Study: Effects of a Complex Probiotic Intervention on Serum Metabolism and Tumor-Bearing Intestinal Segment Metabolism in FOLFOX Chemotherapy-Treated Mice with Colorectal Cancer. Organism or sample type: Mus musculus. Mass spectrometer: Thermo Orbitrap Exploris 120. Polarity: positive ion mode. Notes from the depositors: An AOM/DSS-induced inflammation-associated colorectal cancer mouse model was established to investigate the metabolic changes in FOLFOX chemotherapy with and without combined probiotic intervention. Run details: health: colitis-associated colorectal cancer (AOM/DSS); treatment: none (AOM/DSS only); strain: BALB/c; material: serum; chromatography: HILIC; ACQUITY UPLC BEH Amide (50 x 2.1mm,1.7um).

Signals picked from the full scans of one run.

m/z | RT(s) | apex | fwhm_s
150.113 | 58 | 1.8e6 | 3
246.134 | 58 | 2.3e5 | 7
851.639 | 58 | 1.3e5 | 26
477.311 | 58 | 1.2e5 | 24
829.681 | 58 | 1.2e5 | 15
215.064 | 58 | 1.0e5 | 15
479.005 | 58 | 8.9e4 | 4
644.494 | 58 | 8.0e4 | 17
905.592 | 58 | 5.4e4 | 6
321.060 | 58 | 8.4e5 | 7
184.003 | 58 | 1.2e5 | 17
180.102 | 58 | 9.2e4 | 7
500.190 | 58 | 9.1e4 | 4
292.158 | 58 | 7.2e4 | 5
151.062 | 59 | 1.1e6 | 5
283.104 | 59 | 7.1e5 | 6
305.085 | 59 | 5.4e5 | 6
186.076 | 59 | 5.4e5 | 5
179.074 | 59 | 1.2e5 | 11
430.377 | 59 | 9.4e4 | 15
175.985 | 59 | 8.7e4 | 11
155.118 | 59 | 6.5e4 | 8
138.055 | 60 | 6.1e5 | 6
226.069 | 60 | 1.4e5 | 5
310.223 | 60 | 1.3e5 | 3
453.343 | 60 | 9.6e4 | 8
142.035 | 60 | 9.3e4 | 17
195.069 | 60 | 7.0e4 | 3
520.510 | 60 | 6.2e4 | 11
140.002 | 60 | 6.6e5 | 25
114.091 | 60 | 5.7e5 | 15
181.028 | 60 | 3.2e5 | 26
165.051 | 60 | 2.3e5 | 25
204.077 | 60 | 1.4e5 | 29
70.029 | 60 | 9.0e4 | 13
176.983 | 60 | 8.5e4 | 9
496.340 | 60 | 7.7e4 | 17
280.163 | 60 | 6.8e4 | 11
113.107 | 60 | 6.7e4 | 11
107.049 | 60 | 5.6e4 | 7
88.076 | 61 | 1.3e6 | 31
90.055 | 61 | 3.6e5 | 32
144.066 | 61 | 9.2e4 | 12
192.077 | 61 | 6.6e4 | 7
331.156 | 61 | 6.4e4 | 7
183.062 | 61 | 6.3e4 | 8
878.576 | 61 | 5.7e4 | 6
148.039 | 61 | 5.5e4 | 3
158.013 | 62 | 2.6e5 | 20
517.204 | 62 | 2.3e5 | 3
157.975 | 62 | 1.2e5 | 17
159.063 | 62 | 9.3e4 | 14
251.103 | 62 | 8.5e4 | 9
118.069 | 62 | 7.8e4 | 21
650.440 | 62 | 7.4e4 | 12
124.024 | 62 | 6.3e4 | 8
94.065 | 62 | 5.9e4 | 6
176.071 | 62 | 2.6e6 | 5
184.064 | 62 | 2.5e6 | 6
222.020 | 62 | 5.3e5 | 6
233.092 | 62 | 4.4e5 | 29
206.046 | 62 | 3.8e5 | 6
257.090 | 62 | 3.7e5 | 7
273.064 | 62 | 3.4e5 | 7
206.081 | 62 | 2.6e5 | 5
375.130 | 62 | 2.2e5 | 8
469.208 | 62 | 1.7e5 | 3
217.097 | 62 | 1.5e5 | 5
98.975 | 62 | 1.2e5 | 20
204.065 | 62 | 8.4e4 | 4
236.105 | 62 | 8.3e4 | 5
865.530 | 62 | 7.8e4 | 7
418.165 | 62 | 7.7e4 | 3
716.554 | 62 | 5.9e4 | 4
199.001 | 63 | 4.9e5 | 30
158.973 | 63 | 2.0e5 | 12
234.101 | 63 | 1.8e5 | 7
107.967 | 63 | 1.2e5 | 19
757.593 | 63 | 1.2e5 | 13
521.338 | 63 | 9.1e4 | 15
282.222 | 63 | 6.3e4 | 3
199.999 | 64 | 3.4e5 | 12
100.076 | 64 | 2.6e5 | 33
139.915 | 64 | 1.5e5 | 10
482.324 | 64 | 1.2e5 | 13
123.941 | 64 | 9.1e4 | 7
652.412 | 64 | 6.3e4 | 12
95.060 | 64 | 6.0e4 | 12
160.060 | 64 | 5.1e5 | 28
277.068 | 64 | 2.8e5 | 5
200.997 | 64 | 1.9e5 | 17
252.003 | 64 | 1.7e5 | 5
293.042 | 64 | 1.2e5 | 5
513.471 | 64 | 1.2e5 | 11
293.030 | 64 | 1.1e5 | 5
131.082 | 64 | 1.0e5 | 19
249.087 | 64 | 9.3e4 | 7
150.063 | 64 | 6.1e4 | 6
174.185 | 65 | 2.8e5 | 5
227.075 | 65 | 1.5e5 | 4
253.141 | 65 | 1.1e5 | 5
776.562 | 65 | 1.1e5 | 10
233.050 | 65 | 1.0e5 | 4
231.038 | 65 | 5.8e4 | 3
249.028 | 66 | 4.1e5 | 6
782.606 | 66 | 1.4e5 | 7
172.153 | 66 | 6.1e4 | 9
512.468 | 67 | 3.1e5 | 11
375.037 | 67 | 1.7e5 | 3
243.049 | 67 | 9.8e4 | 3
337.990 | 67 | 9.1e4 | 3
322.017 | 67 | 8.5e4 | 3
123.092 | 67 | 6.9e4 | 9
324.059 | 67 | 1.2e6 | 3
136.062 | 67 | 8.3e5 | 7
162.066 | 67 | 4.0e5 | 20
127.098 | 67 | 3.3e5 | 16
409.199 | 67 | 2.9e5 | 5
204.086 | 67 | 2.5e5 | 7
300.144 | 67 | 1.5e5 | 5
530.324 | 67 | 1.5e5 | 11
300.035 | 67 | 1.3e5 | 5
452.287 | 67 | 1.3e5 | 3
829.620 | 67 | 1.2e5 | 3
187.083 | 67 | 1.1e5 | 4
331.205 | 67 | 9.8e4 | 5
266.010 | 67 | 9.4e4 | 3
219.048 | 67 | 8.7e4 | 3
276.196 | 67 | 7.9e4 | 7
364.142 | 67 | 7.6e4 | 11
126.066 | 67 | 7.3e4 | 11
226.108 | 67 | 5.5e4 | 3
129.066 | 68 | 1.7e6 | 26
308.085 | 68 | 5.8e5 | 3
416.301 | 68 | 3.5e5 | 4
243.098 | 68 | 3.2e5 | 6
554.324 | 68 | 2.9e5 | 8
87.055 | 68 | 2.5e5 | 33
340.991 | 68 | 2.4e5 | 3
510.356 | 68 | 2.1e5 | 10
165.066 | 68 | 2.0e5 | 9
325.017 | 68 | 1.9e5 | 3
231.088 | 68 | 1.8e5 | 21
510.452 | 68 | 1.1e5 | 11
161.071 | 68 | 7.9e4 | 8
397.161 | 68 | 6.9e4 | 3
261.152 | 68 | 6.9e4 | 3
239.164 | 68 | 5.7e4 | 3
112.051 | 69 | 6.3e5 | 5
267.059 | 69 | 6.2e5 | 3
339.134 | 69 | 2.0e5 | 14
80.948 | 69 | 1.7e5 | 23
132.066 | 69 | 1.7e5 | 39
114.893 | 69 | 1.6e5 | 6
337.142 | 69 | 1.5e5 | 27
89.035 | 69 | 1.2e5 | 8
98.919 | 69 | 9.6e4 | 5
346.132 | 69 | 8.6e4 | 11
363.217 | 69 | 8.6e5 | 6
203.081 | 69 | 4.9e5 | 55
79.230 | 69 | 4.3e5 | 3
335.222 | 69 | 3.9e5 | 9
79.008 | 69 | 3.7e5 | 2
85.028 | 69 | 3.1e5 | 31
96.922 | 69 | 3.0e5 | 7
498.325 | 69 | 2.9e5 | 9
150.076 | 69 | 2.4e5 | 10
317.211 | 69 | 2.0e5 | 7
362.974 | 69 | 1.8e5 | 15
454.293 | 69 | 1.6e5 | 6
305.976 | 69 | 1.5e5 | 7
213.149 | 69 | 1.4e5 | 5
353.161 | 69 | 9.7e4 | 4
190.098 | 69 | 8.3e4 | 14
837.677 | 69 | 7.5e4 | 6
245.077 | 70 | 1.9e6 | 5
257.113 | 70 | 1.7e6 | 5
79.452 | 70 | 6.1e5 | 3
343.263 | 70 | 3.1e5 | 8
290.002 | 70 | 2.4e5 | 21
262.103 | 70 | 1.9e5 | 3
357.279 | 70 | 1.9e5 | 5
91.966 | 70 | 1.9e5 | 13
210.134 | 70 | 1.7e5 | 5
169.061 | 70 | 1.7e5 | 28
282.279 | 70 | 1.3e5 | 10
410.326 | 70 | 1.3e5 | 5
160.080 | 70 | 1.2e5 | 13
307.973 | 70 | 1.1e5 | 3
277.216 | 70 | 1.0e5 | 3
130.069 | 70 | 9.8e4 | 14
527.435 | 70 | 8.1e4 | 18
733.996 | 70 | 1.4e6 | 14
731.999 | 70 | 1.2e6 | 13
737.990 | 70 | 6.9e5 | 16
730.002 | 70 | 6.0e5 | 16
741.098 | 70 | 5.9e5 | 12
718.021 | 70 | 5.4e5 | 21
739.101 | 70 | 5.2e5 | 13
743.095 | 70 | 4.8e5 | 13
